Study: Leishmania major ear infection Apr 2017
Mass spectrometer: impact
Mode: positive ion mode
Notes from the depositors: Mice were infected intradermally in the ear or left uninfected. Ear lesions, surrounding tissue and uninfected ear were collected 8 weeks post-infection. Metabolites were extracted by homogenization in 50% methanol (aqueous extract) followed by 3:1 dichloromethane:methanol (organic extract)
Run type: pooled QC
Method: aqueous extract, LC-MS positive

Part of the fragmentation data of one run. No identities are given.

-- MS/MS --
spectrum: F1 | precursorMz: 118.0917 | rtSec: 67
104.002 | 100.0
94.998 | 51.3
97.002 | 20.9
85.992 | 17.3
113.004 | 16.0
118.092 | 9.2
91.064 | 8.1
115.008 | 7.5
78.991 | 6.2
88.029 | 5.8
114.005 | 5.3
103.052 | 4.1
91.879 | 3.8

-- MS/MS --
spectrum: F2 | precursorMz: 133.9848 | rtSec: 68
133.984 | 100.0
104.002 | 55.5
124.980 | 40.0
115.978 | 32.1
97.013 | 28.3
126.039 | 15.8
93.027 | 14.3
116.935 | 13.6
78.995 | 13.2
106.970 | 13.2
88.956 | 10.6
105.051 | 8.7
91.061 | 7.6
115.009 | 6.4
92.908 | 4.5

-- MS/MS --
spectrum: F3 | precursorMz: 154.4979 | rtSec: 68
142.991 | 100.0
133.984 | 42.5
104.001 | 35.9
124.978 | 16.4
85.992 | 16.1
105.006 | 12.7
97.012 | 11.1
87.001 | 10.8
89.946 | 10.6
102.970 | 9.5
80.998 | 9.2
95.988 | 7.9
94.998 | 7.7
110.983 | 7.1
82.022 | 6.9
128.009 | 6.9
147.000 | 6.6
81.050 | 6.3
117.926 | 6.3
93.077 | 6.1
97.999 | 6.1
136.935 | 6.1
107.959 | 5.8
152.954 | 5.8
113.150 | 5.5
116.974 | 5.5
118.926 | 5.3
116.010 | 5.0

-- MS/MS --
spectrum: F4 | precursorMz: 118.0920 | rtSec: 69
104.002 | 100.0
78.991 | 19.5
94.996 | 17.4
97.001 | 14.8
118.093 | 12.9
113.008 | 10.8
115.012 | 6.4
85.990 | 5.1
105.009 | 3.9
76.986 | 3.7
98.992 | 3.0

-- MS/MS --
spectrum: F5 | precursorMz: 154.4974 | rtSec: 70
142.991 | 100.0
133.986 | 48.1
104.003 | 29.9
134.945 | 12.2
152.955 | 10.6
131.063 | 9.4
136.953 | 7.1
143.991 | 6.9
92.947 | 6.7
110.998 | 6.7
135.951 | 6.7
146.036 | 6.2
115.973 | 6.0
123.011 | 5.8
141.059 | 5.7
106.969 | 4.8
97.070 | 4.2
108.965 | 4.2
137.030 | 4.2
94.983 | 3.9
115.013 | 3.9
147.002 | 3.7
116.935 | 3.5
119.939 | 3.5
128.024 | 3.5
82.071 | 3.2
74.982 | 3.0
114.990 | 2.8

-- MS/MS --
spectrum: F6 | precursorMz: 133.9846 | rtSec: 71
133.984 | 100.0
124.981 | 30.2
115.974 | 24.4
104.003 | 17.2
116.935 | 15.5
79.004 | 14.9
93.029 | 10.3
97.013 | 10.1
81.080 | 8.2
86.103 | 8.0
117.971 | 8.0
96.015 | 7.1
88.960 | 6.5
123.005 | 6.5
94.992 | 6.2
100.996 | 5.8
91.002 | 5.4
91.049 | 5.4
105.007 | 5.0
116.974 | 5.0
95.996 | 4.5
106.966 | 4.5
113.003 | 4.1

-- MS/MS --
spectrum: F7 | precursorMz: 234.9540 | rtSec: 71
234.955 | 100.0
204.950 | 27.0
216.943 | 26.6
167.921 | 16.8
203.940 | 15.6
201.924 | 14.4
155.011 | 12.0
162.012 | 12.0
81.082 | 11.1
84.962 | 11.1
168.929 | 10.5
185.942 | 10.5
188.979 | 10.5
152.991 | 9.6
160.089 | 9.0
206.875 | 9.0
198.920 | 8.7
180.972 | 8.4
193.926 | 8.4
213.924 | 8.4
134.004 | 8.1
180.934 | 8.1
182.953 | 8.1
149.016 | 7.8
201.946 | 7.8
167.032 | 7.5
183.917 | 7.5
206.952 | 7.2

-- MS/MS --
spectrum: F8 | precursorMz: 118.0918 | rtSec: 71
104.001 | 100.0
94.998 | 43.2
118.092 | 39.2
113.008 | 17.9
104.139 | 9.7
97.000 | 9.5
104.111 | 8.1
76.986 | 6.7
103.050 | 6.7
115.011 | 6.0
75.051 | 5.6
93.073 | 4.2
102.976 | 3.2

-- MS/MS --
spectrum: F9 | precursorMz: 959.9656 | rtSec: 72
959.959 | 100.0
922.005 | 67.2
957.982 | 28.5
789.990 | 19.9
247.934 | 12.3
743.861 | 11.0
844.023 | 10.1
923.016 | 10.1
789.679 | 9.8
922.065 | 9.8
550.754 | 9.5
677.986 | 9.5
680.340 | 9.5
565.955 | 8.9
121.105 | 8.6
848.234 | 8.3
892.619 | 8.3
490.913 | 8.0
726.668 | 8.0
168.068 | 7.7
265.960 | 7.4
294.901 | 7.4
635.948 | 7.4
783.154 | 7.4
362.924 | 7.1
509.729 | 7.1
718.502 | 7.1
788.281 | 7.1

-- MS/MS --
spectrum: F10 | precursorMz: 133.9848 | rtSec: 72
133.985 | 100.0
124.977 | 83.1
103.999 | 37.5
115.977 | 32.3
116.934 | 29.8
105.012 | 13.3
105.051 | 12.9
90.955 | 12.5
87.963 | 11.7
94.999 | 11.3
106.069 | 10.5
87.107 | 9.7
91.938 | 9.7
79.004 | 8.9
102.978 | 8.9
96.999 | 6.9

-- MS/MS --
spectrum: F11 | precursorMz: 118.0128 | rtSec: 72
104.000 | 100.0
96.999 | 23.5
115.010 | 19.1
76.987 | 14.0
85.040 | 13.6
78.939 | 12.1
112.997 | 12.1
94.999 | 10.7
102.023 | 9.9
85.988 | 8.1
90.951 | 7.7
106.966 | 7.7
105.931 | 5.9

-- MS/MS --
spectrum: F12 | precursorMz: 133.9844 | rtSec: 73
133.985 | 100.0
124.980 | 29.5
104.003 | 22.3
97.968 | 18.4
115.975 | 17.9
106.970 | 13.7
97.004 | 13.2
88.960 | 11.7
91.057 | 10.1
117.986 | 10.1
108.007 | 8.3
95.002 | 8.0
116.983 | 7.8
79.005 | 7.3
117.009 | 7.3
86.964 | 6.5
116.934 | 6.0
105.945 | 5.4
125.003 | 4.4
87.106 | 3.9
104.138 | 3.9
126.852 | 3.1

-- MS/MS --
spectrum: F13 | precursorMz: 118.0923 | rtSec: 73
104.003 | 100.0
118.094 | 29.2
94.997 | 28.8
96.990 | 7.6
105.007 | 7.4
93.071 | 7.1
84.967 | 6.9
97.002 | 6.7
76.942 | 5.8
90.096 | 4.5
91.065 | 4.3
114.004 | 4.3
76.988 | 3.5

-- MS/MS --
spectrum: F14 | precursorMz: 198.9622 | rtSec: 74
174.980 | 100.0
176.987 | 31.4
156.968 | 21.2
158.973 | 14.5
192.989 | 14.1
125.969 | 12.3
175.977 | 11.7
84.966 | 10.8
152.956 | 8.4
194.992 | 8.4
138.966 | 8.2
116.930 | 8.0
188.985 | 7.4
190.043 | 6.1
84.954 | 5.8
170.963 | 5.6
128.954 | 5.2
176.965 | 5.2
180.956 | 5.0
142.091 | 4.6
161.028 | 4.6
99.028 | 4.5
106.995 | 4.5
135.951 | 4.5
146.966 | 4.3
157.951 | 4.3
134.944 | 4.1
154.943 | 4.1

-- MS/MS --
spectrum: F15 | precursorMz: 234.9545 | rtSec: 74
234.955 | 100.0
174.989 | 14.8
138.976 | 13.7
216.947 | 13.7
131.006 | 12.4
198.940 | 10.5
225.027 | 9.4
203.939 | 7.9
164.979 | 7.3
95.066 | 6.9
168.915 | 6.9
183.919 | 6.9
103.013 | 6.2
113.964 | 6.2
158.999 | 6.2
204.941 | 6.2
143.989 | 6.0
214.935 | 6.0
124.972 | 5.8
192.993 | 5.8
135.952 | 5.6
192.892 | 5.6
105.043 | 5.3
157.006 | 5.3
149.019 | 5.1
169.944 | 5.1
195.001 | 4.9
165.012 | 4.7

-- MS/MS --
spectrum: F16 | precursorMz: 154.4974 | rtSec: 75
142.990 | 100.0
133.984 | 71.7
104.003 | 41.1
124.979 | 17.3
115.976 | 14.3
102.976 | 8.9
143.018 | 7.1
97.007 | 6.5
152.954 | 6.4
130.007 | 6.2
99.009 | 5.8
137.036 | 5.5
78.993 | 5.1
113.967 | 4.6
135.940 | 4.6
98.001 | 4.4
94.996 | 4.2
116.991 | 4.2
128.025 | 4.2
134.979 | 4.2
136.949 | 4.1
134.948 | 3.7
145.953 | 3.5
89.946 | 3.4
143.146 | 2.1

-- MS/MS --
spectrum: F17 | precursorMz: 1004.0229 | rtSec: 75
84.088 | 100.0
943.984 | 81.0
84.966 | 42.5
86.103 | 36.1
84.920 | 15.1
789.997 | 12.0
946.004 | 11.8
102.976 | 10.3
922.033 | 10.1
944.940 | 8.1
364.994 | 7.9
529.990 | 7.7
945.023 | 7.4
677.961 | 7.2
790.041 | 7.2
251.912 | 6.6
269.956 | 5.9
623.097 | 5.9
910.123 | 5.9
774.765 | 5.7
317.942 | 5.5
678.981 | 5.5
983.147 | 5.5
86.067 | 5.3
120.990 | 5.3
460.302 | 5.3
921.900 | 5.3
944.981 | 5.3

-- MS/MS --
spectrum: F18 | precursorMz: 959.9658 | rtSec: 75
959.966 | 100.0
922.014 | 41.9
957.991 | 16.8
652.713 | 16.5
426.844 | 12.6
494.954 | 12.3
660.002 | 11.9
433.951 | 11.3
615.189 | 10.6
765.648 | 10.3
296.978 | 9.7
452.955 | 9.7
565.958 | 9.7
807.130 | 9.7
250.919 | 9.4
741.115 | 9.4
208.955 | 9.0
793.285 | 9.0
819.265 | 9.0
733.162 | 8.7
167.035 | 8.4
517.864 | 8.4
663.160 | 8.1
684.716 | 8.1
80.955 | 7.7
95.016 | 7.7
258.965 | 7.7
341.944 | 7.7

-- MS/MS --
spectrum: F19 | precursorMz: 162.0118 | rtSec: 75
142.989 | 100.0
133.984 | 55.1
104.003 | 45.4
152.960 | 27.4
94.997 | 21.6
97.002 | 21.1
124.977 | 18.0
84.967 | 12.7
102.975 | 9.9
154.960 | 9.6
105.047 | 9.4
104.129 | 8.4
108.082 | 7.6
115.976 | 7.6
114.005 | 7.4
141.973 | 7.4
102.096 | 7.1
117.983 | 7.1
116.033 | 6.6
98.910 | 6.3
138.954 | 6.3
132.977 | 5.8
153.956 | 5.6
143.157 | 5.1
79.001 | 4.6
116.966 | 4.3
98.990 | 3.3
129.142 | 3.3

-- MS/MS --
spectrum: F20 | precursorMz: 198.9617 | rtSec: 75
174.976 | 100.0
176.982 | 40.0
194.995 | 38.3
84.968 | 36.5
192.985 | 26.0
170.965 | 20.8
156.973 | 19.0
188.979 | 18.2
158.973 | 17.5
104.954 | 11.0
175.983 | 11.0
122.956 | 8.5
175.116 | 8.5
97.018 | 7.5
120.074 | 7.5
124.996 | 7.5
153.993 | 7.5
189.977 | 6.8
134.945 | 6.5
136.096 | 6.5
142.846 | 6.2
99.025 | 6.0
120.984 | 6.0
134.997 | 6.0
177.983 | 6.0
115.023 | 5.7
194.910 | 5.7
90.956 | 5.5

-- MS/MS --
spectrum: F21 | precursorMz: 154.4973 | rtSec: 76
142.990 | 100.0
133.985 | 31.4
104.003 | 28.5
124.979 | 16.6
146.998 | 15.0
152.958 | 14.1
94.997 | 11.8
138.969 | 9.8
75.068 | 9.3
133.965 | 8.0
110.986 | 7.7
113.004 | 6.8
134.172 | 6.4
135.946 | 6.4
123.007 | 6.1
79.001 | 5.7
103.057 | 5.7
115.973 | 5.7
118.930 | 5.7
95.015 | 5.5
97.012 | 5.5
100.997 | 5.5
136.002 | 5.5
116.936 | 5.0
118.949 | 5.0
96.996 | 4.6
128.988 | 3.2
136.951 | 3.0

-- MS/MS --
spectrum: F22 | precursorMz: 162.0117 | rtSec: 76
142.990 | 100.0
133.987 | 81.4
84.967 | 49.1
104.001 | 23.7
152.958 | 22.8
102.976 | 20.9
146.999 | 16.5
93.023 | 11.4
120.989 | 10.5
79.007 | 9.5
124.979 | 8.8
143.991 | 8.1
123.012 | 7.7
128.991 | 7.7
134.957 | 7.7
122.080 | 7.4
119.002 | 7.0
84.952 | 6.7
151.027 | 6.7
97.014 | 6.5
116.937 | 6.5
118.045 | 6.5
142.953 | 6.5
85.021 | 6.0
89.967 | 6.0
131.009 | 6.0
151.975 | 6.0
78.994 | 5.8

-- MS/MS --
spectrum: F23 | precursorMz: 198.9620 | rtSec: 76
174.979 | 100.0
176.981 | 29.6
84.967 | 17.8
158.971 | 12.1
175.980 | 12.1
140.968 | 11.6
195.001 | 11.2
156.966 | 7.4
152.959 | 7.3
138.976 | 7.1
198.961 | 6.4
156.950 | 6.2
90.957 | 6.1
153.018 | 6.1
97.016 | 5.9
118.027 | 5.9
162.942 | 5.7
88.080 | 5.5
128.076 | 5.2
134.956 | 5.2
116.990 | 4.8
173.007 | 4.8
159.055 | 4.7
125.993 | 4.5
116.942 | 4.2
179.971 | 4.2
117.937 | 4.0
119.007 | 4.0

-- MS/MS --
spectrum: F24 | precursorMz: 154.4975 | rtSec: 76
142.990 | 100.0
133.984 | 64.6
104.002 | 22.9
152.955 | 14.1
97.003 | 11.3
87.007 | 9.0
134.985 | 8.8
145.006 | 6.7
110.984 | 5.9
134.162 | 5.9
127.972 | 5.7
136.936 | 5.2
115.013 | 5.0
78.990 | 4.8
98.000 | 4.4
109.044 | 3.8

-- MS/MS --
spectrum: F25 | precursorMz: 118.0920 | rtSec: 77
104.003 | 100.0
94.997 | 48.0
118.091 | 33.9
113.008 | 28.5
85.993 | 13.6
97.000 | 10.7
75.977 | 10.2
76.988 | 10.2
105.048 | 9.0
105.146 | 8.2
75.037 | 7.9
103.063 | 6.8

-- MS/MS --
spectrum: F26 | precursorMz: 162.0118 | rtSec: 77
142.990 | 100.0
84.966 | 58.4
104.002 | 45.7
133.984 | 30.0
97.003 | 17.2
152.956 | 12.5
102.974 | 12.2
134.989 | 11.8
94.997 | 10.7
99.882 | 9.6
120.002 | 8.4
133.020 | 7.7
134.007 | 7.1
134.946 | 7.1
138.914 | 6.7
132.967 | 6.6
114.961 | 6.4
115.970 | 6.4
91.061 | 6.2
139.019 | 6.2
94.008 | 6.0
105.000 | 6.0
112.949 | 6.0
115.009 | 6.0
155.969 | 6.0
133.966 | 5.8
113.004 | 5.6
119.983 | 5.6

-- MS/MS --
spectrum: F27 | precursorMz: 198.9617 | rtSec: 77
174.980 | 100.0
156.965 | 39.1
192.985 | 34.4
176.992 | 20.5
170.968 | 15.6
84.965 | 12.1
194.993 | 11.9
188.980 | 10.9
152.956 | 9.8
166.958 | 9.8
140.963 | 8.8
138.970 | 8.6
188.117 | 8.4
118.045 | 8.1
134.990 | 8.1
134.947 | 7.9
171.980 | 7.7
175.973 | 7.7
177.124 | 7.7
181.995 | 6.5
112.958 | 6.3
130.977 | 6.0
150.958 | 6.0
168.977 | 6.0
95.059 | 5.6
117.927 | 5.6
125.004 | 5.3
193.983 | 5.3

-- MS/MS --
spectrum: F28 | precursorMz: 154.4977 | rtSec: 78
142.990 | 100.0
133.986 | 48.5
104.001 | 25.2
134.157 | 12.8
152.958 | 11.4
124.980 | 10.9
119.101 | 8.2
135.000 | 6.0
108.966 | 5.3
136.949 | 5.3
115.013 | 4.8
125.092 | 4.8
138.044 | 4.8
81.052 | 4.6
106.998 | 4.4
151.007 | 4.4
128.027 | 3.6
134.983 | 3.4
137.041 | 3.4
105.000 | 3.2
146.932 | 3.2
95.095 | 3.1
118.931 | 3.1
99.062 | 2.9
110.023 | 2.9
137.122 | 2.7
145.183 | 2.7

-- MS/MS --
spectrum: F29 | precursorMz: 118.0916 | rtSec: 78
104.003 | 100.0
118.093 | 37.1
94.997 | 28.9
97.001 | 23.4
113.006 | 21.8
105.003 | 14.6
78.993 | 10.8
85.991 | 8.6
115.009 | 7.6
84.974 | 7.2
114.031 | 6.4
91.059 | 6.2
76.988 | 5.0
109.133 | 5.0
90.948 | 4.4
80.951 | 3.4

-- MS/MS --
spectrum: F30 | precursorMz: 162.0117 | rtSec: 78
142.990 | 100.0
133.983 | 49.1
104.002 | 47.6
97.003 | 16.4
152.956 | 11.8
84.967 | 11.3
76.989 | 10.8
134.946 | 10.6
124.975 | 9.8
94.996 | 8.3
124.988 | 8.3
143.169 | 7.6
82.073 | 6.6
103.010 | 6.4
115.010 | 6.4
154.965 | 6.4
131.072 | 6.2
133.958 | 6.2
95.067 | 5.4
132.975 | 5.4
82.987 | 5.1
116.939 | 4.9
138.991 | 4.7
86.025 | 4.6
88.996 | 4.6
133.016 | 4.6
145.954 | 4.6
147.072 | 4.6

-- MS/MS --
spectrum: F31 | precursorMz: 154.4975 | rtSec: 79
142.988 | 100.0
104.002 | 42.0
133.985 | 25.8
134.948 | 17.0
78.993 | 12.0
137.056 | 10.5
137.034 | 9.5
152.849 | 8.3
131.005 | 8.0
152.959 | 8.0
106.968 | 7.5
151.993 | 7.0
79.009 | 6.5
101.000 | 5.5
143.132 | 5.2
96.994 | 5.0
110.984 | 5.0
118.927 | 4.7
98.979 | 4.5
136.934 | 4.3
105.887 | 4.0
107.991 | 3.5

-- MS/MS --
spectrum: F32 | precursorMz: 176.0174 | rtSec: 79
84.966 | 100.0
156.969 | 35.5
134.947 | 29.0
102.978 | 22.1
152.958 | 21.6
138.969 | 20.5
95.015 | 19.7
100.997 | 19.7
158.976 | 19.5
120.959 | 17.1
97.013 | 16.3
116.981 | 13.2
88.962 | 12.1
106.996 | 10.3
125.994 | 10.0
91.048 | 9.2
85.044 | 8.4
139.936 | 8.2
119.006 | 7.6
79.003 | 7.4
171.008 | 7.4
143.070 | 7.1
132.999 | 6.8
145.953 | 6.8
113.970 | 6.3
121.991 | 6.3
135.950 | 6.3
165.014 | 6.3

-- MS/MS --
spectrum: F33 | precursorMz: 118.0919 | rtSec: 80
104.002 | 100.0
94.997 | 35.9
97.001 | 32.2
118.091 | 28.8
113.006 | 16.1
85.991 | 14.5
87.045 | 7.1
79.004 | 6.9
76.989 | 5.5
90.954 | 5.3

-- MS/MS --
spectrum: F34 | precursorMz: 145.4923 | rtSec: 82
142.990 | 100.0
133.984 | 26.7
84.967 | 18.4
124.982 | 11.2
106.971 | 5.2
128.051 | 5.2
97.012 | 4.8
97.961 | 4.4
123.969 | 4.1
134.983 | 4.1
125.976 | 3.8
134.056 | 3.7
94.987 | 3.4
97.033 | 3.4
91.062 | 3.3
123.022 | 3.0
86.964 | 2.6
120.990 | 2.5
85.952 | 2.4
134.949 | 2.4

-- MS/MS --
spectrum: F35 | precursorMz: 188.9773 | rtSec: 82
84.968 | 100.0
120.989 | 22.9
90.956 | 17.9
102.978 | 16.2
86.965 | 13.9
164.965 | 12.6
97.016 | 11.3
146.977 | 11.3
145.107 | 10.9
88.965 | 10.6
184.079 | 10.6
113.972 | 10.3
162.012 | 9.9
88.995 | 8.9
118.947 | 8.6
170.964 | 8.6
119.007 | 8.3
168.933 | 8.3
158.976 | 7.3
97.975 | 7.0
132.106 | 7.0
120.969 | 6.6
161.983 | 6.0
119.949 | 5.6
105.967 | 5.3
132.933 | 5.3
107.091 | 5.0
114.963 | 4.6

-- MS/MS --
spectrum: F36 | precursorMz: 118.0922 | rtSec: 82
104.002 | 100.0
118.093 | 65.7
78.993 | 22.1
97.000 | 19.4
115.008 | 16.4
94.997 | 15.8
99.001 | 11.9
76.988 | 11.6
88.028 | 9.0
83.062 | 8.7
103.957 | 8.4
85.992 | 8.1
79.062 | 6.9
105.052 | 6.0
104.120 | 3.3

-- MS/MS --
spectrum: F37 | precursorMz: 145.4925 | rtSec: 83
142.988 | 100.0
133.984 | 55.2
84.965 | 33.2
143.986 | 25.4
115.976 | 19.9
124.977 | 11.8
97.016 | 11.2
102.976 | 10.2
82.075 | 9.7
134.981 | 8.9
138.976 | 7.4
104.000 | 7.2
134.148 | 7.0
125.976 | 6.6
92.017 | 6.3
134.930 | 6.3
84.048 | 6.1
100.118 | 6.1
102.962 | 5.7
84.089 | 4.9
74.960 | 4.4
143.024 | 3.0

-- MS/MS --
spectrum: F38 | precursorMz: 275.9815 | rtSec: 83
234.954 | 100.0
252.965 | 54.7
216.949 | 10.6
134.949 | 10.3
84.968 | 9.5
214.924 | 9.0
204.949 | 8.9
203.950 | 8.5
152.947 | 8.4
250.148 | 7.6
235.937 | 7.4
216.929 | 6.8
270.946 | 6.0
98.994 | 5.7
186.938 | 5.7
111.087 | 5.5
190.961 | 5.4
206.950 | 5.2
130.097 | 5.1
168.971 | 4.9
187.950 | 4.9
150.968 | 4.7
202.937 | 4.4
119.948 | 4.3
168.928 | 4.3
193.947 | 4.3
229.935 | 4.3
236.956 | 4.3

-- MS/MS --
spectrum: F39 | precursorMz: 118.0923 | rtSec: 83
104.002 | 100.0
118.092 | 40.2
85.996 | 13.0
113.006 | 12.0
94.996 | 7.6
78.991 | 5.8
76.045 | 5.2
105.005 | 4.8
97.002 | 4.4
115.009 | 3.8
94.981 | 3.6
114.969 | 3.6
104.089 | 3.4

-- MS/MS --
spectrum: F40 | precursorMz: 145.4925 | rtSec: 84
142.990 | 100.0
133.985 | 41.4
84.967 | 22.2
143.990 | 17.9
115.974 | 8.0
124.980 | 7.8
135.986 | 7.5
134.948 | 6.8
112.974 | 5.7
97.016 | 4.4
113.000 | 4.2
90.948 | 4.1
106.035 | 4.1
114.971 | 4.1
86.963 | 3.8
102.976 | 3.8
104.001 | 3.3
103.978 | 3.0
134.130 | 2.4

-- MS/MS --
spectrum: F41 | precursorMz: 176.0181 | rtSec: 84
84.967 | 100.0
156.969 | 54.2
116.933 | 19.3
95.016 | 18.2
128.993 | 15.2
157.972 | 14.9
158.972 | 14.3
138.969 | 13.4
140.970 | 13.4
137.015 | 11.6
85.022 | 10.4
152.960 | 10.4
79.002 | 9.8
142.990 | 9.8
158.003 | 9.5
172.971 | 9.2
118.993 | 8.3
106.999 | 7.4
154.991 | 7.4
116.981 | 7.1
125.013 | 7.1
132.000 | 7.1
111.012 | 6.5
122.018 | 6.5
130.069 | 6.5
110.014 | 6.2
173.038 | 6.2
102.979 | 5.7

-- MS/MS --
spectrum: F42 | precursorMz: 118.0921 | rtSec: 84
104.002 | 100.0
118.094 | 24.2
78.993 | 21.2
97.002 | 21.0
94.997 | 16.1
85.995 | 14.2
105.001 | 10.5
90.952 | 5.6
81.986 | 5.4
107.006 | 4.5
102.053 | 4.3

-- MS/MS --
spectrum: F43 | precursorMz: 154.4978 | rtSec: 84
142.990 | 100.0
104.001 | 43.6
97.002 | 36.7
152.956 | 18.1
85.993 | 15.1
133.984 | 12.2
134.947 | 10.6
79.022 | 8.7
124.977 | 8.7
143.990 | 8.7
81.077 | 7.8
110.083 | 7.8
141.971 | 7.3
78.993 | 7.1
138.937 | 6.2
152.931 | 6.2
84.964 | 6.0
99.073 | 6.0
137.032 | 6.0
117.941 | 5.7
136.941 | 5.7
98.062 | 5.5
95.993 | 5.3
98.102 | 5.3
95.000 | 5.0
99.060 | 5.0
117.018 | 5.0
120.963 | 5.0

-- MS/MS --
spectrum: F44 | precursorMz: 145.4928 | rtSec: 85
142.990 | 100.0
133.985 | 86.0
124.980 | 11.1
134.984 | 10.3
97.000 | 10.0
134.952 | 9.6
84.965 | 8.7
115.970 | 7.1
104.002 | 6.7
127.042 | 6.1
113.005 | 5.6
132.050 | 5.6
98.004 | 5.5
116.952 | 5.5
143.990 | 5.5
143.160 | 5.1
112.018 | 4.8
119.058 | 4.8
85.993 | 4.5
89.943 | 4.5
84.050 | 4.2
100.118 | 4.2
102.009 | 4.2
128.058 | 3.5
81.042 | 3.4
94.994 | 3.4
137.183 | 3.4
122.023 | 3.1

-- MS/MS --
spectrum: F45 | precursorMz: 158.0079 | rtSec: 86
142.989 | 100.0
133.985 | 49.4
124.980 | 14.0
134.983 | 9.2
104.003 | 8.7
97.016 | 8.2
115.976 | 7.9
143.989 | 7.2
97.000 | 6.7
134.947 | 4.5
90.954 | 4.0
106.969 | 3.5
152.956 | 2.8
94.996 | 2.7
106.999 | 2.7
76.988 | 2.3
79.005 | 2.3
113.007 | 2.3

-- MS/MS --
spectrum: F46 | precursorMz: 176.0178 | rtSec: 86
84.967 | 100.0
156.966 | 29.6
125.008 | 21.0
107.001 | 19.5
97.013 | 17.8
97.004 | 17.5
153.955 | 17.5
88.960 | 16.7
149.017 | 15.8
74.982 | 14.9
102.976 | 14.1
98.983 | 12.4
167.021 | 12.1
116.939 | 11.8
176.021 | 10.1
163.968 | 9.8
110.089 | 9.5
113.138 | 9.5
104.022 | 9.2
142.967 | 9.2
134.948 | 8.9
88.988 | 8.3
158.971 | 8.3
157.084 | 8.0
89.004 | 7.8
165.010 | 7.8
140.952 | 7.2
142.986 | 7.2

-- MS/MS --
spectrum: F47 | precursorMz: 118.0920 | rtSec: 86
104.003 | 100.0
94.998 | 24.4
97.002 | 22.2
85.992 | 10.5
78.994 | 8.4
118.093 | 8.4
96.012 | 7.0
103.063 | 6.0
76.983 | 5.7
113.006 | 5.7
76.936 | 3.9
90.949 | 3.9
106.002 | 3.9

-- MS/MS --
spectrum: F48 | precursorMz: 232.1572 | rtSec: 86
85.036 | 100.0
204.948 | 28.1
140.990 | 18.2
130.939 | 17.4
139.031 | 15.3
144.110 | 15.3
84.963 | 14.9
167.921 | 14.6
176.944 | 14.6
195.030 | 14.2
201.925 | 13.9
179.920 | 13.5
133.982 | 11.4
217.946 | 11.4
84.089 | 11.0
115.993 | 11.0
134.001 | 11.0
142.994 | 11.0
100.975 | 10.7
180.888 | 10.7
185.016 | 10.3
167.984 | 10.0
186.958 | 10.0
189.947 | 10.0
214.952 | 10.0
100.944 | 9.6
195.889 | 9.6
212.918 | 9.6

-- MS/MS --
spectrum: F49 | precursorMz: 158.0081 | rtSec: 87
142.990 | 100.0
133.985 | 42.8
104.003 | 15.1
124.979 | 10.4
97.014 | 9.1
79.004 | 7.2
152.957 | 7.2
151.993 | 6.6
143.990 | 5.6
78.992 | 4.2
106.999 | 4.1
134.949 | 3.5
125.003 | 3.4
113.008 | 2.7
94.999 | 2.4
125.979 | 2.4
106.967 | 2.2
134.984 | 2.2
144.988 | 2.0
76.989 | 2.0

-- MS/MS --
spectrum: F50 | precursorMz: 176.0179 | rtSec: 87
84.967 | 100.0
97.013 | 25.8
135.004 | 19.2
156.977 | 15.4
102.975 | 15.2
151.077 | 13.3
152.958 | 10.2
128.991 | 10.0
138.963 | 9.6
158.976 | 9.4
134.948 | 9.2
125.005 | 9.0
100.996 | 8.5
113.007 | 8.1
95.022 | 7.7
88.960 | 7.5
116.935 | 7.5
86.982 | 7.1
163.972 | 7.1
167.001 | 7.1
100.902 | 6.9
125.966 | 6.5
164.993 | 6.5
91.060 | 6.2
106.996 | 6.2
79.004 | 6.0
148.022 | 5.6
101.019 | 5.4

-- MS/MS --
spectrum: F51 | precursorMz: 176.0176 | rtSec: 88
84.966 | 100.0
156.963 | 33.2
138.953 | 24.7
97.017 | 20.5
98.983 | 18.9
134.950 | 18.9
79.005 | 17.8
152.987 | 17.4
170.967 | 16.6
102.978 | 16.2
117.941 | 16.2
135.001 | 16.2
152.952 | 16.2
108.909 | 15.8
100.998 | 14.7
102.940 | 14.7
115.977 | 14.7
106.996 | 14.3
145.007 | 13.5
137.051 | 13.1
142.991 | 13.1
158.010 | 13.1
120.987 | 12.0
152.968 | 12.0
116.937 | 11.6
148.026 | 11.6
114.953 | 10.4
149.015 | 10.4
